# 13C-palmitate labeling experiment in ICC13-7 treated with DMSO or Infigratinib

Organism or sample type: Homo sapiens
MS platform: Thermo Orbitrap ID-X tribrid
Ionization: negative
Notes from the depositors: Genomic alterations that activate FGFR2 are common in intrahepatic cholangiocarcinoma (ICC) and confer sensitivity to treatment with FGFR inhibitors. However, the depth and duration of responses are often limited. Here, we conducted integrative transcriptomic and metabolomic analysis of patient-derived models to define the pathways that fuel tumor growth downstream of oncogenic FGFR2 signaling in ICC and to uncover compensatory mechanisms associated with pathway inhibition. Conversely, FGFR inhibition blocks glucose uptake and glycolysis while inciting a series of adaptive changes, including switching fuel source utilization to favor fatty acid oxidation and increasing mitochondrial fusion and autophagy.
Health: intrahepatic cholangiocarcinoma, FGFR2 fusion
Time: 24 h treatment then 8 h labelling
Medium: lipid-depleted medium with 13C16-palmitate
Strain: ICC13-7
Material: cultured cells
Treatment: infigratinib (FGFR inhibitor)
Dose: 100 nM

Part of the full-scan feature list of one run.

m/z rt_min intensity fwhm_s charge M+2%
131.045 12.87 2.0e5 14 - -
74.025 12.93 6.8e5 14 - -
104.035 12.93 4.3e5 18 1 -
129.039 12.93 1.9e5 9 - -
317.088 12.93 8.1e4 18 - -
315.081 12.93 8.1e4 18 - -
116.047 12.94 4.1e5 9 - -
105.017 12.94 3.7e5 18 - -
131.014 12.94 3.2e5 18 - -
168.028 12.94 2.7e5 18 1 -
170.035 12.94 8.5e4 26 - -
128.035 13.00 9.8e5 14 - -
124.007 13.00 2.7e5 9 1 8
105.000 13.02 1.3e6 26 - -
174.041 13.02 8.8e5 9 1 13
129.021 13.02 1.1e5 31 - -
214.049 13.08 1.3e6 14 - -
131.014 13.08 7.3e5 5 - -
124.007 13.08 5.5e5 9 1 4
105.017 13.08 3.5e5 40 - -
104.035 13.08 2.4e5 14 - -
134.895 13.08 1.0e5 18 - -
145.062 13.10 4.2e5 23 1 -
100.986 13.10 1.8e5 18 - -
151.063 13.10 9.8e4 9 - -
105.000 13.16 1.2e6 18 - -
78.959 13.16 6.4e5 14 - -
272.054 13.16 3.7e5 18 - -
104.021 13.16 1.4e5 23 - -
138.988 13.16 1.2e5 18 - -
174.024 13.16 9.4e4 17 - -
132.030 13.16 8.8e4 9 - -
131.014 13.17 7.2e5 9 - -
130.017 13.17 5.5e5 23 - -
132.030 13.17 1.5e5 14 - -
148.028 13.17 1.3e5 9 - -
148.053 13.23 4.0e5 22 - -
217.000 13.23 1.3e5 50 - -
105.000 13.25 1.2e6 38 - -
104.004 13.25 2.5e5 70 - -
145.062 13.25 2.0e5 14 - -
116.929 13.25 1.5e5 31 - -
131.014 13.31 5.7e5 18 - -
217.997 13.31 5.4e5 23 - -
128.035 13.31 1.6e5 14 - -
104.021 13.31 1.3e5 18 - -
487.100 13.31 1.3e5 18 - -
122.985 13.31 9.8e4 8 - -
182.059 13.33 9.4e5 18 1 1
168.043 13.33 3.5e5 15 1 -
105.017 13.33 3.0e5 14 - -
137.041 13.33 2.0e5 9 - -
149.024 13.33 1.9e5 17 - -
145.062 13.33 1.7e5 14 - -
138.988 13.33 1.3e5 9 - -
110.985 13.33 1.1e5 14 - -
133.034 13.33 1.0e5 9 - -
121.041 13.33 9.7e4 18 1 -
132.030 13.39 1.0e6 14 1 14
130.017 13.39 2.9e5 32 - -
218.035 13.39 2.0e5 32 1 35
95.962 13.39 1.5e5 32 - -
280.036 13.39 1.4e5 23 - -
132.030 13.40 1.2e6 14 1 12
175.043 13.40 4.1e5 28 - -
145.062 13.40 1.6e5 14 - -
100.986 13.40 1.5e5 23 - -
138.988 13.40 1.5e5 17 - -
112.052 13.40 1.4e5 23 - -
122.985 13.40 1.2e5 18 - -
154.027 13.46 4.3e5 9 - -
117.019 13.46 1.6e5 6 1 15
558.064 13.46 1.1e5 19 1 -
132.030 13.48 3.2e5 15 - -
76.970 13.54 7.7e5 37 - -
182.059 13.54 6.4e5 23 - -
154.027 13.54 4.7e5 23 - -
98.967 13.54 4.7e5 28 - -
124.007 13.54 4.0e5 9 - -
168.043 13.54 2.9e5 13 - -
789.140 13.54 1.1e5 19 1 27
134.895 13.54 9.9e4 10 - -
628.056 13.54 8.3e4 19 - -
119.026 13.56 8.5e5 9 - -
154.027 13.56 5.2e5 19 - -
147.030 13.56 2.0e5 14 1 21
105.017 13.56 1.6e5 58 - -
138.988 13.56 9.7e4 9 - -
212.075 13.62 7.4e5 47 - -
171.006 13.62 6.5e5 5 - -
73.030 13.62 5.2e5 19 - -
147.030 13.62 2.6e5 9 1 31
124.007 13.62 1.6e5 9 - -
99.009 13.62 9.3e4 19 1 23
74.033 13.62 9.1e4 19 - -
149.037 13.62 8.8e4 9 1 -
147.030 13.64 2.4e5 9 1 33
192.018 13.70 6.0e5 13 1 -
421.064 13.70 4.3e5 14 - -
393.094 13.70 3.4e5 19 1 -
88.040 13.70 2.9e5 19 1 -
232.010 13.70 2.3e5 19 1 -
119.026 13.70 2.1e5 9 - -
120.981 13.70 1.4e5 13 - -
146.018 13.70 9.1e4 9 1 -
171.006 13.71 5.0e5 10 1 4
175.043 13.71 1.1e5 9 - -
102.028 13.78 4.6e5 10 - -
100.986 13.78 1.3e5 14 - -
104.035 13.78 1.1e5 10 - -
323.028 13.78 9.8e4 33 1 -
90.971 13.78 8.9e4 28 - -
171.006 13.79 1.4e6 9 1 1
101.024 13.79 1.0e6 9 1 21
146.018 13.79 5.6e5 9 1 1
175.043 13.79 4.2e5 23 - -
182.059 13.79 3.8e5 29 - -
102.028 13.79 3.2e5 13 - -
162.041 13.79 1.9e5 9 1 1
112.052 13.79 1.6e5 9 - -
116.929 13.79 1.5e5 9 - -
132.030 13.79 1.4e5 14 - -
150.031 13.79 1.1e5 9 - -
161.046 13.79 9.0e4 9 1 10
144.030 13.79 8.5e4 23 1 -
104.035 13.79 8.2e4 14 - -
145.014 13.85 1.4e6 14 - -
76.970 13.85 8.4e5 34 - -
105.000 13.85 7.9e5 9 - -
205.052 13.85 1.8e5 19 - -
201.038 13.85 9.2e4 19 - -
179.056 13.87 7.7e5 14 - -
145.014 13.87 5.3e5 15 - -
154.027 13.87 1.6e5 14 1 -
171.006 13.93 1.2e6 15 1 1
333.059 13.93 3.3e5 19 - -
89.025 13.93 2.6e5 19 - -
145.014 13.93 2.3e5 9 - -
104.004 13.93 1.6e5 20 - -
147.021 13.93 1.1e5 9 - -
101.024 13.93 1.0e5 9 - -
112.052 13.95 1.6e5 10 - -
171.006 14.02 8.7e5 15 1 1
103.004 14.02 3.0e5 11 - -
100.986 14.02 2.5e5 24 - -
116.929 14.02 1.9e5 16 - -
162.041 14.02 1.7e5 15 - -
144.030 14.02 8.8e4 25 1 -
154.027 14.03 4.3e5 28 - -
171.006 14.03 4.1e5 25 1 2
175.043 14.03 1.5e5 15 1 9
105.000 14.10 6.6e5 10 - -
171.006 14.10 6.2e5 15 1 1
116.929 14.10 2.3e5 10 - -
95.980 14.10 9.5e4 203 - -
175.043 14.12 4.6e5 15 1 3
179.056 14.12 1.6e5 15 - -
128.035 14.12 8.3e4 20 - -
105.000 14.19 6.8e5 75 - -
112.052 14.19 1.6e5 15 - -
90.971 14.19 1.6e5 40 - -
171.006 14.20 2.5e5 10 - -
154.027 14.20 1.5e5 20 - -
212.075 14.27 7.5e5 50 - -
445.053 14.27 5.1e5 20 1 -
115.004 14.27 1.9e5 11 1 19
182.059 14.27 1.6e5 11 - -
202.079 14.27 1.1e5 10 - -
116.929 14.29 2.3e5 50 - -
154.027 14.29 2.0e5 30 - -
134.018 14.36 1.6e5 11 1 20
133.014 14.37 6.4e5 10 1 3
115.004 14.37 1.8e5 20 1 21
134.018 14.37 8.8e4 10 1 7
162.041 14.37 8.3e4 30 - -
133.014 14.44 1.5e6 15 1 25
76.970 14.44 8.4e5 25 - -
89.024 14.44 2.2e5 20 - -
134.018 14.44 2.1e5 15 1 3
136.024 14.44 1.3e5 20 1 -
182.059 14.44 1.1e5 10 - -
133.014 14.46 8.2e5 20 1 27
175.043 14.46 4.4e5 20 - -
96.970 14.52 1.4e6 20 - -
133.014 14.52 1.1e6 15 1 20
565.047 14.52 6.7e5 20 1 4
124.007 14.52 2.8e5 10 1 4
282.020 14.52 2.0e5 20 - -
134.895 14.52 1.2e5 10 - -
133.014 14.54 6.8e5 10 - -
100.986 14.54 2.7e5 35 - -
112.052 14.54 1.8e5 25 - -
133.014 14.60 8.2e5 10 1 28
78.959 14.60 5.5e5 25 - -
124.007 14.60 1.3e5 10 1 8
175.043 14.62 1.4e5 10 1 -
78.959 14.69 9.7e5 20 - -
76.970 14.69 8.0e5 15 - -
133.014 14.69 5.3e5 20 - -
100.986 14.69 2.6e5 30 - -
89.024 14.69 2.2e5 39 - -
259.022 14.69 1.7e5 30 1 -
140.012 14.70 6.9e5 14 - -
133.014 14.70 2.6e5 20 - -
96.970 14.77 1.2e6 31 - -
212.075 14.77 7.1e5 28 - -
98.967 14.77 2.8e5 44 - -
112.052 14.77 1.8e5 15 - -
175.043 14.79 4.5e5 20 1 1
425.081 14.86 8.5e4 28 1 6
140.012 14.87 9.9e5 6 1 2
116.929 14.94 1.5e5 15 - -
112.052 14.96 1.7e5 16 - -
76.970 15.03 7.6e5 21 - -
175.043 15.03 3.7e5 13 - -
116.929 15.03 1.6e5 13 - -
104.004 15.03 1.2e5 45 - -
212.075 15.07 7.3e5 13 - -
281.031 15.07 1.6e5 37 1 -
133.014 15.07 1.5e5 22 - -
175.043 15.09 3.9e5 14 - -
90.971 15.12 1.9e5 39 - -
200.986 15.12 1.4e5 14 1 6
76.970 15.16 7.6e5 16 - -
161.994 15.16 1.2e5 29 - -
140.012 15.18 1.0e6 8 1 -
94.981 15.21 1.7e6 11 - -
116.929 15.21 1.4e5 21 - -
100.986 15.25 2.3e5 16 - -
338.066 15.25 1.5e5 11 1 18
94.981 15.30 1.7e6 8 - -
96.970 15.30 8.5e5 27 - -
123.902 15.31 1.5e5 10 - -
175.043 15.34 3.8e5 13 - -
289.068 15.34 1.9e5 13 1 -
100.986 15.34 1.8e5 13 1 -
78.959 15.39 1.1e6 11 - -
140.013 15.39 1.1e5 9 - -
635.133 15.39 8.4e4 13 1 31
112.052 15.40 1.7e5 22 - -
613.151 15.43 1.4e6 16 1 8
307.075 15.43 7.0e5 19 2 -
105.000 15.43 6.0e5 45 - -
615.158 15.43 5.7e5 16 1 21
306.067 15.43 2.4e5 13 2 -
96.960 15.43 1.9e5 11 - -
307.070 15.43 1.2e5 19 2 -
633.126 15.43 9.5e4 16 1 -
140.012 15.45 8.3e5 7 1 2
140.012 15.48 1.6e6 8 1 1
212.075 15.48 8.2e5 45 - -
76.970 15.48 7.3e5 22 - -
175.043 15.48 3.6e5 13 - -
112.052 15.49 1.5e5 10 - -
140.012 15.57 9.7e5 8 - -
709.111 15.57 2.7e5 13 1 76
116.929 15.57 1.0e5 18 - -
96.961 15.57 9.1e4 13 - -
118.942 15.58 2.8e5 8 - -
140.012 15.61 9.9e5 8 - -
79.957 15.61 3.1e5 13 - -
216.909 15.61 2.1e5 10 - -
97.959 15.61 1.5e5 13 - -
194.927 15.62 1.6e6 8 - -
112.052 15.62 1.1e5 10 1 -
94.981 15.65 1.4e6 8 - -
100.986 15.65 1.3e5 13 - -
140.012 15.66 6.6e5 7 - -
140.012 15.69 1.2e6 14 - -
194.927 15.69 8.3e5 5 - -
118.942 15.69 2.2e5 13 - -
118.942 15.71 1.3e5 8 - -
175.043 15.71 1.2e5 5 - -
94.981 15.74 1.5e6 11 - -
140.012 15.74 1.5e6 5 1 -
78.959 15.74 9.0e5 8 - -
98.967 15.74 2.3e5 29 - -
140.012 15.75 8.2e5 5 1 -
140.012 15.78 1.6e6 8 1 -
94.981 15.78 1.5e6 11 - -
76.970 15.78 7.5e5 16 - -
175.043 15.78 3.6e5 5 - -
140.012 15.80 8.6e5 8 1 -
140.012 15.83 1.7e6 8 1 -
88.988 15.83 1.0e5 11 - -
175.043 15.84 3.9e5 8 - -
112.052 15.84 1.5e5 11 - -
116.929 15.84 1.1e5 8 - -
94.981 15.87 1.6e6 11 - -
78.959 15.87 9.9e5 11 - -
140.012 15.89 1.6e6 9 1 -
175.043 15.89 1.5e5 12 - -
96.970 15.92 6.9e5 13 - -
90.971 15.92 2.1e5 11 - -
140.012 15.93 8.4e5 5 - -
94.981 15.96 1.7e6 12 - -
140.012 15.96 1.6e6 8 - -
78.959 15.96 9.7e5 10 - -
76.970 15.96 7.2e5 8 - -
100.986 15.96 2.6e5 19 1 -
112.052 15.96 1.4e5 8 - -
175.043 15.98 4.1e5 5 1 -
140.012 16.02 1.4e6 8 - -
175.043 16.02 2.4e5 5 - -
144.975 16.02 9.2e4 10 - -
76.970 16.05 7.2e5 10 - -
100.986 16.05 3.0e5 10 1 -
173.009 16.05 1.4e5 6 1 -
100.986 16.06 2.4e5 9 - -
78.959 16.09 9.0e5 7 - -
175.016 16.10 5.2e5 11 1 28
105.000 16.10 4.5e5 16 - -
112.052 16.10 1.5e5 12 - -
116.929 16.10 1.3e5 9 - -
129.019 16.10 1.3e5 8 1 27
94.981 16.12 1.6e6 7 - -
78.959 16.12 8.4e5 7 - -
76.970 16.12 6.8e5 7 - -
173.009 16.12 2.7e5 7 - -
90.971 16.12 2.2e5 11 - -
130.023 16.12 8.5e4 9 - -
175.016 16.14 5.2e5 4 - -
175.043 16.14 4.1e5 18 1 4
100.986 16.14 2.8e5 7 - -
144.975 16.14 1.4e5 9 - -
130.023 16.14 1.1e5 14 - -
174.013 16.14 1.0e5 8 - -
94.981 16.16 1.5e6 9 - -
78.959 16.16 8.0e5 7 - -
104.004 16.16 8.9e4 24 - -
129.019 16.18 1.3e5 7 1 -
176.019 16.18 1.2e5 10 1 -
96.970 16.20 7.9e5 9 - -
98.967 16.20 2.3e5 49 - -
134.895 16.20 1.8e5 4 - -
124.007 16.20 8.4e4 4 - -
173.009 16.21 5.5e5 4 1 -
100.986 16.21 2.8e5 4 - -
116.929 16.21 1.4e5 9 - -
144.975 16.21 1.4e5 7 - -
174.013 16.21 1.0e5 4 - -
94.981 16.24 1.6e6 9 - -
76.970 16.24 6.8e5 9 - -
89.024 16.24 1.9e5 25 - -
144.975 16.25 1.2e5 5 1 -
177.023 16.25 1.1e5 6 - -
140.012 16.28 1.2e6 7 - -
78.959 16.28 7.4e5 9 - -
173.009 16.29 5.1e5 9 1 -
175.016 16.29 3.7e5 13 - -
94.981 16.31 1.6e6 9 - -
140.012 16.31 1.2e6 5 - -
78.959 16.31 7.1e5 9 - -
100.986 16.33 2.9e5 9 - -
212.075 16.35 7.2e5 30 - -
76.970 16.35 6.7e5 9 - -
100.986 16.36 3.0e5 7 - -
116.929 16.36 1.4e5 16 - -
94.981 16.39 1.7e6 11 1 3
140.012 16.39 1.1e6 7 1 -
78.959 16.39 7.2e5 18 - -
140.012 16.40 1.5e6 7 1 -
175.043 16.40 4.1e5 18 1 1
105.000 16.40 4.0e5 9 - -
112.052 16.40 1.4e5 18 - -
96.970 16.43 6.1e5 16 - -
140.012 16.44 1.5e6 11 1 -
94.981 16.46 1.6e6 9 1 -
76.970 16.46 6.8e5 19 - -
105.000 16.46 4.3e5 19 - -
100.986 16.48 2.9e5 5 - -
112.052 16.50 1.5e5 9 - -
140.012 16.52 1.3e6 9 - -
100.986 16.54 2.8e5 7 - -
100.986 16.58 3.0e5 9 - -
104.004 16.58 8.1e4 7 - -
140.012 16.59 1.1e6 5 - -
173.009 16.59 1.0e5 9 - -
116.928 16.59 1.0e5 9 - -
175.016 16.59 9.1e4 9 - -
94.981 16.62 1.6e6 12 - -
90.971 16.62 2.4e5 10 - -
173.009 16.63 1.3e5 16 - -
96.970 16.66 6.3e5 10 - -
78.959 16.66 6.2e5 10 - -
78.959 16.66 6.0e5 17 - -
100.986 16.66 2.9e5 12 - -
112.052 16.66 1.4e5 7 - -
144.975 16.66 1.3e5 12 - -
140.012 16.67 1.0e6 7 - -
116.929 16.67 1.6e5 12 - -
94.981 16.70 1.7e6 12 - -
212.075 16.70 7.5e5 14 - -
175.043 16.70 4.5e5 10 1 1
104.004 16.70 8.1e4 17 - -
140.012 16.71 8.9e5 5 - -
100.986 16.71 1.7e5 10 - -
94.981 16.74 1.7e6 15 - -
112.052 16.74 1.4e5 10 - -
579.027 16.74 9.7e4 15 1 -
